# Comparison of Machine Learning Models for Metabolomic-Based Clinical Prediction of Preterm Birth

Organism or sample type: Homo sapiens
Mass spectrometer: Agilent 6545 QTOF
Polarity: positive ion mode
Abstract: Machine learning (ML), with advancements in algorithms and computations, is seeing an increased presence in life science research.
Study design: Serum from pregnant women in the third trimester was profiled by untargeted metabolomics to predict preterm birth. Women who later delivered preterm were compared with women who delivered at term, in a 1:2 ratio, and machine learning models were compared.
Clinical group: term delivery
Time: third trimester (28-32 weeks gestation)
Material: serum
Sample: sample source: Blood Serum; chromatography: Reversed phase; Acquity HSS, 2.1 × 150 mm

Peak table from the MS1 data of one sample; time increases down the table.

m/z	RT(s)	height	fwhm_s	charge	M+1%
156.138	62	8.5e2	9	-	-
202.107	63	2.4e3	8	-	-
217.118	63	2.3e3	9	-	-
217.068	63	2.0e3	11	-	-
172.096	63	2.0e3	8	-	-
232.117	63	1.8e3	10	-	-
289.088	63	1.6e3	10	-	-
212.089	63	1.1e3	10	-	-
249.036	63	9.0e2	11	-	-
200.089	63	1.3e3	11	-	-
223.082	63	8.4e2	11	-	-
203.088	63	8.2e2	7	-	-
192.086	63	3.3e3	12	1	14
127.072	63	1.1e3	12	-	-
108.044	63	8.5e2	8	-	-
127.047	64	1.8e3	9	-	-
140.031	64	1.1e3	10	-	-
173.042	64	1.1e3	11	-	-
117.074	64	4.0e3	10	-	-
213.036	65	5.3e3	7	1	8
205.067	65	1.3e3	13	-	-
260.112	65	3.2e3	11	-	-
175.047	65	1.6e3	9	-	-
228.084	65	1.1e3	12	-	-
184.058	65	1.1e3	12	-	-
104.070	65	1.0e3	11	-	-
129.065	65	9.6e2	11	-	-
152.031	66	1.1e3	10	-	-
70.065	66	1.9e3	11	-	-
86.096	67	3.9e3	7	-	-
172.059	67	8.2e2	24	-	-
294.153	67	1.4e3	10	-	-
154.047	68	5.7e3	9	1	12
153.065	68	2.0e3	10	-	-
133.105	68	1.6e3	9	-	-
129.052	68	1.6e3	10	-	-
100.075	69	1.3e3	11	-	-
89.071	69	9.2e2	6	-	-
98.984	69	1.7e3	10	-	-
223.049	70	1.4e3	10	-	-
131.929	70	2.0e3	8	-	-
249.107	70	9.5e2	9	-	-
172.956	70	9.0e2	8	-	-
182.950	70	1.2e3	9	-	-
238.013	71	2.8e3	7	-	-
321.015	71	1.0e3	7	-	-
120.014	71	8.7e2	7	-	-
112.530	72	4.7e3	7	-	-
156.036	72	1.9e3	8	-	-
104.039	72	1.3e3	7	-	-
81.009	72	1.7e3	7	-	-
193.997	72	1.2e3	6	-	-
85.498	72	8.8e2	7	-	-
103.022	73	4.3e3	7	-	-
209.059	73	2.7e3	7	-	-
164.920	73	1.1e3	8	-	-
286.043	73	9.5e2	6	-	-
114.024	73	1.6e3	7	-	-
112.990	73	1.4e3	7	-	-
145.047	73	8.5e2	5	-	-
132.003	73	8.5e2	4	-	-
94.504	73	1.7e3	6	-	-
158.045	73	1.6e3	5	-	-
94.017	73	8.6e2	6	-	-
269.053	74	5.0e3	5	1	9
113.963	74	4.1e3	6	-	-
126.054	74	3.1e3	8	-	-
215.069	74	3.0e3	3	-	-
188.000	74	1.7e3	7	-	-
89.507	74	1.6e3	5	-	-
192.979	74	3.6e3	4	-	-
66.004	74	2.4e3	6	-	-
86.517	74	1.7e3	5	-	-
136.048	74	1.5e3	2	-	-
158.962	74	1.2e3	4	-	-
137.019	74	9.5e2	5	-	-
97.969	74	8.3e2	5	-	-
270.107	74	1.3e3	7	-	-
154.084	75	2.4e3	14	-	-
324.127	75	8.4e2	4	-	-
135.003	75	5.6e3	9	-	-
240.083	75	2.6e3	4	-	-
156.063	75	2.2e3	9	-	-
196.042	75	1.5e3	2	-	-
313.079	75	1.5e3	2	-	-
391.075	75	1.3e3	6	-	-
140.031	75	1.3e3	5	-	-
208.094	75	9.1e2	5	-	-
231.083	75	5.8e3	9	1	10
219.083	75	2.5e3	8	-	-
299.028	75	2.3e3	6	-	-
247.078	75	1.4e3	6	-	-
167.087	75	9.8e2	4	-	-
211.068	75	9.5e2	5	-	-
315.001	75	9.3e2	6	-	-
148.096	76	3.9e3	4	-	-
205.067	76	3.6e3	6	-	-
302.120	76	2.9e3	4	1	13
236.998	76	2.0e3	6	-	-
110.070	76	1.9e3	5	-	-
284.169	76	1.9e3	2	-	-
287.649	76	1.7e3	4	-	-
267.057	76	1.5e3	3	-	-
222.131	76	1.2e3	3	-	-
170.080	76	1.1e3	6	-	-
194.618	76	1.1e3	4	-	-
308.132	76	1.1e3	4	-	-
405.025	76	8.2e2	4	-	-
156.076	76	7.1e3	3	-	-
199.108	76	4.4e3	4	-	-
128.070	76	4.3e3	3	-	-
146.091	76	4.0e3	4	-	-
176.091	76	3.8e3	4	-	-
139.050	76	3.7e3	4	-	-
299.195	76	3.5e3	3	1	19
172.096	76	3.2e3	3	-	-
203.138	76	3.0e3	4	-	-
216.122	76	2.7e3	3	-	-
312.110	76	2.5e3	3	-	-
172.133	76	2.5e3	4	-	-
146.117	76	2.4e3	4	-	-
242.100	76	2.1e3	4	-	-
208.153	76	2.0e3	4	-	-
184.107	76	2.0e3	4	-	-
191.019	76	1.9e3	3	-	-
230.063	76	1.9e3	4	-	-
102.127	76	1.7e3	4	-	-
293.169	76	1.7e3	2	-	-
102.055	76	1.7e3	4	-	-
234.097	76	1.6e3	3	-	-
187.109	76	1.5e3	4	-	-
126.065	76	1.3e3	4	-	-
247.129	76	1.3e3	4	-	-
254.123	76	1.3e3	2	-	-
201.123	76	1.3e3	3	-	-
231.046	76	1.2e3	4	-	-
339.138	76	1.2e3	3	-	-
84.044	76	1.1e3	5	-	-
381.135	76	1.1e3	3	-	-
176.127	76	1.1e3	4	-	-
98.096	76	1.1e3	4	-	-
388.228	76	1.1e3	3	-	-
214.143	76	1.1e3	4	-	-
162.076	76	1.0e3	3	-	-
323.195	76	1.0e3	3	-	-
337.062	76	9.8e2	3	-	-
102.091	76	9.7e2	4	-	-
245.116	76	9.6e2	2	-	-
337.145	76	9.2e2	6	-	-
112.050	76	9.1e2	4	-	-
246.134	76	9.0e2	4	-	-
359.043	76	8.6e2	3	-	-
292.137	76	8.3e2	4	-	-
143.117	76	8.2e2	3	-	-
216.097	76	6.7e3	3	1	14
344.132	76	6.5e3	3	1	17
260.112	76	6.1e3	3	1	14
232.117	76	5.5e3	5	-	-
213.122	76	4.5e3	4	-	-
215.174	76	3.7e3	3	-	-
190.053	76	3.6e3	3	-	-
153.040	76	3.6e3	4	-	-
204.063	76	3.5e3	4	-	-
244.126	76	3.0e3	4	-	-
318.118	76	3.0e3	2	1	16
153.064	76	2.9e3	7	-	-
156.101	76	2.7e3	4	-	-
147.076	76	2.6e3	4	-	-
186.148	76	2.5e3	4	-	-
204.124	76	2.4e3	5	-	-
138.090	76	2.2e3	4	-	-
152.069	76	2.0e3	6	-	-
318.078	76	2.0e3	4	-	-
230.138	76	2.0e3	4	-	-
246.097	76	1.9e3	4	-	-
259.127	76	1.8e3	3	-	-
228.122	76	1.7e3	3	-	-
297.179	76	1.7e3	3	-	-
293.242	76	1.6e3	4	-	-
114.054	76	1.6e3	4	-	-
386.200	76	1.5e3	2	-	-
132.065	76	1.3e3	5	-	-
234.132	76	1.3e3	3	-	-
103.054	76	1.3e3	3	-	-
227.102	76	1.3e3	4	-	-
357.164	76	1.3e3	2	-	-
206.102	76	1.3e3	4	-	-
200.126	76	1.2e3	4	-	-
450.195	76	1.2e3	2	-	-
196.097	76	1.2e3	5	-	-
288.146	76	1.0e3	3	-	-
155.081	76	9.8e2	4	-	-
56.049	76	9.6e2	3	-	-
263.109	76	9.4e2	6	-	-
340.147	76	9.3e2	3	-	-
282.118	76	9.0e2	5	-	-
171.112	76	9.0e2	5	-	-
224.089	76	8.8e2	5	-	-
181.099	76	8.1e2	4	-	-
166.085	77	4.3e3	5	-	-
104.052	77	4.2e3	4	-	-
100.075	77	3.5e3	5	-	-
241.154	77	3.4e3	7	1	20
110.059	77	2.7e3	6	-	-
198.112	77	2.7e3	4	-	-
174.151	77	2.2e3	6	-	-
152.031	77	1.9e3	5	-	-
226.107	77	1.9e3	4	-	-
326.122	77	1.6e3	3	-	-
248.112	77	1.6e3	4	-	-
184.058	77	1.6e3	14	-	-
206.138	77	1.4e3	4	-	-
212.089	77	1.4e3	8	-	-
227.138	77	1.3e3	3	-	-
116.106	77	1.3e3	5	-	-
170.117	77	1.2e3	5	-	-
305.083	77	1.2e3	3	-	-
174.076	77	1.1e3	4	-	-
230.111	77	1.1e3	3	-	-
233.117	77	1.0e3	3	-	-
95.024	77	1.0e3	5	-	-
328.221	77	9.6e2	5	-	-
250.127	77	8.1e2	4	-	-
214.107	77	2.9e3	4	-	-
210.111	77	1.7e3	6	-	-
125.072	77	9.8e2	6	-	-
276.143	77	6.9e3	5	1	12
180.101	77	4.5e3	5	-	-
188.091	77	4.0e3	6	-	-
214.068	77	3.3e3	10	-	-
221.032	77	3.0e3	7	-	-
172.040	77	1.9e3	7	-	-
143.032	77	1.6e3	7	-	-
174.991	77	1.2e3	7	-	-
233.099	77	1.2e3	8	-	-
305.119	77	1.2e3	7	-	-
323.027	77	1.1e3	6	-	-
170.091	78	1.2e3	7	-	-
111.054	78	9.9e2	6	-	-
209.089	78	9.6e2	7	-	-
226.044	78	8.5e2	6	-	-
89.070	78	3.2e3	5	-	-
139.074	78	1.5e3	7	-	-
162.017	78	1.1e3	9	-	-
130.525	78	8.5e2	7	-	-
217.067	78	6.2e3	9	1	8
276.215	78	2.9e3	16	1	17
165.012	78	8.7e2	6	-	-
316.136	79	1.4e3	7	-	-
193.973	79	1.1e3	7	-	-
244.993	79	4.0e3	7	-	-
138.052	79	3.4e3	17	-	-
254.100	79	8.8e2	8	-	-
159.027	80	3.9e3	9	1	7
337.040	80	2.5e3	13	1	14
234.999	80	9.2e2	8	-	-
176.029	80	1.1e3	8	-	-
159.062	81	4.1e3	6	-	-
242.138	81	8.3e2	9	-	-
229.067	83	4.5e3	9	-	-
216.050	83	1.6e3	6	-	-
112.530	83	1.8e3	15	-	-
259.024	84	1.2e3	13	-	-
115.075	84	9.5e2	7	-	-
213.036	85	2.1e3	7	-	-
215.068	85	2.3e3	6	-	-
176.066	85	1.7e3	7	-	-
186.037	85	1.2e3	4	-	-
238.012	85	9.3e2	14	-	-
269.053	85	2.4e3	11	-	-
137.019	86	1.1e3	14	-	-
165.062	87	1.2e3	6	-	-
168.063	88	2.3e3	7	-	-
94.504	88	9.1e2	14	-	-
133.033	88	3.9e3	5	-	-
201.073	88	2.2e3	15	-	-
86.517	88	2.0e3	12	-	-
88.932	88	1.0e3	14	-	-
188.000	89	1.4e3	15	-	-
244.082	89	1.2e3	11	-	-
146.117	89	1.0e3	5	-	-
117.054	89	1.1e3	4	-	-
225.058	89	2.8e3	5	-	-
284.098	89	1.5e3	8	-	-
186.055	89	1.0e3	5	-	-
66.004	90	2.1e3	18	-	-
228.084	90	2.7e3	8	-	-
224.127	90	1.4e3	5	-	-
143.117	90	1.2e3	6	-	-
175.059	90	1.0e3	6	-	-
215.088	91	4.9e3	6	1	8
249.028	91	2.0e3	4	-	-
213.123	91	2.1e3	6	-	-
162.997	91	1.9e3	4	-	-
226.068	91	8.4e2	9	-	-
176.030	92	1.9e3	5	-	-
327.190	92	1.8e3	11	1	21
273.093	92	9.8e2	34	-	-
251.074	92	9.5e2	5	-	-
201.030	92	9.3e2	6	-	-
306.080	92	8.1e2	11	-	-
269.185	92	1.1e3	6	-	-
269.087	93	4.1e3	6	1	15
327.095	93	1.8e3	11	-	-
250.104	93	3.0e3	5	-	-
307.042	93	1.6e3	4	-	-
164.920	93	1.3e3	6	-	-
247.048	93	1.0e3	4	-	-
179.048	93	8.6e2	4	-	-
154.084	93	4.3e3	5	-	-
339.095	93	1.6e3	4	-	-
316.135	94	5.5e3	6	1	12
366.142	94	1.5e3	5	-	-
251.020	94	1.1e3	6	-	-
312.119	94	8.8e2	6	-	-
274.095	94	8.3e2	4	-	-
285.177	94	1.4e3	3	-	-
280.090	94	1.0e3	7	-	-
393.188	94	8.4e2	5	-	-
191.023	94	2.0e3	7	-	-
156.085	94	9.2e2	5	-	-
128.070	95	4.5e3	6	1	10
109.076	95	2.5e3	5	-	-
282.190	95	1.1e3	7	-	-
163.047	96	2.5e3	6	-	-
262.096	96	1.5e3	8	-	-
108.042	96	4.1e3	7	-	-
190.107	96	1.4e3	7	-	-
365.140	96	1.7e3	9	-	-
98.059	97	8.6e2	6	-	-
261.093	97	5.0e3	6	-	-
252.089	97	1.2e3	8	-	-
258.095	97	8.5e2	5	-	-
212.089	98	5.4e3	5	-	-
232.128	98	9.3e2	7	-	-
242.099	98	1.0e3	12	-	-
136.040	99	1.4e3	5	-	-
182.079	99	5.2e3	6	1	23
167.079	99	2.1e3	10	-	-
260.112	99	1.5e3	6	-	-
155.118	99	1.4e3	5	-	-
147.047	99	8.2e2	6	-	-
289.149	99	8.9e2	6	-	-
124.075	100	2.2e3	6	-	-
241.067	100	2.1e3	8	-	-
186.055	100	1.2e3	6	-	-
144.113	101	1.3e3	6	-	-
251.136	101	2.0e3	6	-	-
150.052	102	2.3e3	8	-	-
203.088	102	2.1e3	6	-	-
86.517	102	2.0e3	53	-	-
204.123	103	3.5e3	7	1	10
203.052	103	3.5e3	6	-	-
185.041	103	8.2e2	10	-	-
88.076	103	1.9e3	5	-	-
164.107	103	1.2e3	8	-	-
226.143	103	1.0e3	11	-	-
245.099	103	4.3e3	7	1	13
137.019	103	1.0e3	39	-	-
146.117	104	1.9e3	4	-	-
240.083	104	1.1e3	8	-	-
98.025	104	8.9e2	7	-	-
152.069	104	4.7e3	8	-	-
200.127	104	1.4e3	6	-	-
96.044	104	9.7e2	5	-	-
129.065	104	8.8e2	6	-	-
185.078	104	3.3e3	6	1	11
165.063	104	1.3e3	6	-	-
201.073	105	2.3e3	31	-	-
175.059	105	5.3e3	4	-	-
184.058	105	2.2e3	7	-	-
210.073	105	1.2e3	14	-	-
323.063	105	1.0e3	6	-	-
166.047	105	8.7e2	6	-	-
183.062	105	8.2e2	12	-	-
167.031	105	3.7e3	6	-	-
170.078	105	1.5e3	7	-	-
237.034	106	2.8e3	5	-	-
162.036	106	2.7e3	6	2	13
281.053	106	9.7e2	6	-	-
253.066	106	9.6e2	5	-	-
179.079	106	9.3e2	7	-	-
112.990	106	1.3e3	21	-	-
131.001	107	6.0e3	7	-	-
133.051	107	3.8e3	5	-	-
269.029	107	2.7e3	4	-	-
155.068	107	2.4e3	6	-	-
227.052	107	2.0e3	10	-	-
293.053	107	1.5e3	4	-	-
158.087	107	9.9e2	5	-	-
143.001	107	8.7e2	7	-	-
72.937	107	2.4e3	74	-	-
184.028	107	2.0e3	5	-	-
97.991	107	1.9e3	6	-	-
190.045	107	1.9e3	10	-	-
361.077	107	2.5e3	6	1	16
275.047	107	2.3e3	4	-	-
69.033	107	1.7e3	6	-	-
181.989	107	1.3e3	6	-	-
277.094	107	1.2e3	4	1	27
